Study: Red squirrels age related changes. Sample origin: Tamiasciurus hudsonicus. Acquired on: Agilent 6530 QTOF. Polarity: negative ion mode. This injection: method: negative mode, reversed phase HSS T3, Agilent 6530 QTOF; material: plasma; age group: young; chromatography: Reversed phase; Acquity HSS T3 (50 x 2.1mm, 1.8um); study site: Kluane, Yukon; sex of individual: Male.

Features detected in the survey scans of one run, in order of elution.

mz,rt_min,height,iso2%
450.326,22.54,1.5e3,-
845.462,22.54,1.2e3,-
406.306,22.54,1.2e3,-
377.442,22.54,1.2e3,-
325.274,22.55,6.0e3,-
516.323,22.55,4.7e3,-
728.338,22.55,1.9e3,-
660.354,22.56,6.7e3,-
438.301,22.56,3.3e3,-
786.562,22.56,3.2e3,-
650.337,22.56,2.1e3,-
459.310,22.56,1.7e3,-
678.315,22.56,1.6e3,-
651.331,22.56,1.5e3,-
664.294,22.56,1.4e3,-
504.310,22.57,6.9e3,-
337.156,22.57,6.6e3,12
449.326,22.57,3.8e3,-
407.165,22.57,3.7e3,-
134.893,22.57,3.4e3,-
415.120,22.57,3.0e3,-
481.182,22.57,2.6e3,-
417.118,22.57,2.3e3,-
758.569,22.57,2.2e3,-
299.255,22.57,2.0e3,-
798.556,22.57,1.5e3,-
413.192,22.58,6.2e3,-
425.149,22.58,5.7e3,40
396.117,22.58,5.4e3,-
406.146,22.58,4.7e3,-
639.380,22.58,4.1e3,-
645.414,22.58,3.3e3,-
265.217,22.58,3.2e3,-
647.350,22.58,2.7e3,-
403.160,22.58,2.1e3,-
392.167,22.58,1.8e3,-
405.092,22.58,1.7e3,-
646.409,22.58,1.5e3,-
858.530,22.58,1.5e3,61
275.170,22.58,1.2e3,-
657.369,22.59,5.2e3,-
889.586,22.59,4.3e3,53
914.608,22.59,2.5e3,-
696.367,22.59,1.8e3,-
450.171,22.59,7.1e3,-
464.152,22.59,2.4e3,-
869.571,22.59,2.3e3,-
171.103,22.59,2.3e3,-
550.350,22.59,1.4e3,-
654.310,22.60,5.8e3,-
626.322,22.60,5.6e3,44
640.294,22.60,4.6e3,-
297.244,22.60,4.2e3,-
834.531,22.60,2.9e3,-
658.385,22.60,2.9e3,-
985.660,22.60,1.5e3,-
562.337,22.60,1.3e3,-
441.207,22.60,1.2e3,-
704.341,22.61,6.4e3,-
508.341,22.61,5.0e3,-
772.327,22.61,1.7e3,-
694.311,22.61,1.6e3,-
597.338,22.61,1.3e3,-
491.359,22.61,1.2e3,-
599.507,22.62,4.1e3,-
776.580,22.62,4.1e3,-
426.169,22.62,3.5e3,-
585.490,22.62,3.3e3,-
548.298,22.62,2.9e3,-
691.407,22.62,2.2e3,-
538.352,22.62,2.1e3,-
382.146,22.62,1.8e3,-
844.559,22.62,1.8e3,-
593.274,22.62,1.6e3,-
473.324,22.62,1.5e3,-
299.227,22.63,3.3e3,-
322.195,22.63,1.8e3,-
835.536,22.63,1.6e3,-
936.656,22.63,1.5e3,-
726.452,22.63,1.5e3,-
974.694,22.63,1.2e3,-
583.345,22.64,2.0e3,-
706.382,22.64,1.8e3,-
808.585,22.64,5.5e3,-
337.153,22.64,4.8e3,-
401.146,22.64,4.3e3,34
620.356,22.64,3.4e3,-
849.589,22.64,2.1e3,-
353.143,22.64,2.0e3,-
427.164,22.64,1.9e3,-
397.214,22.64,1.6e3,-
697.373,22.64,1.5e3,-
467.333,22.64,1.5e3,-
587.503,22.64,1.4e3,-
645.404,22.64,1.3e3,-
836.572,22.64,1.3e3,-
429.089,22.64,1.3e3,-
416.166,22.64,1.2e3,-
938.614,22.64,1.2e3,-
359.176,22.65,7.1e3,37
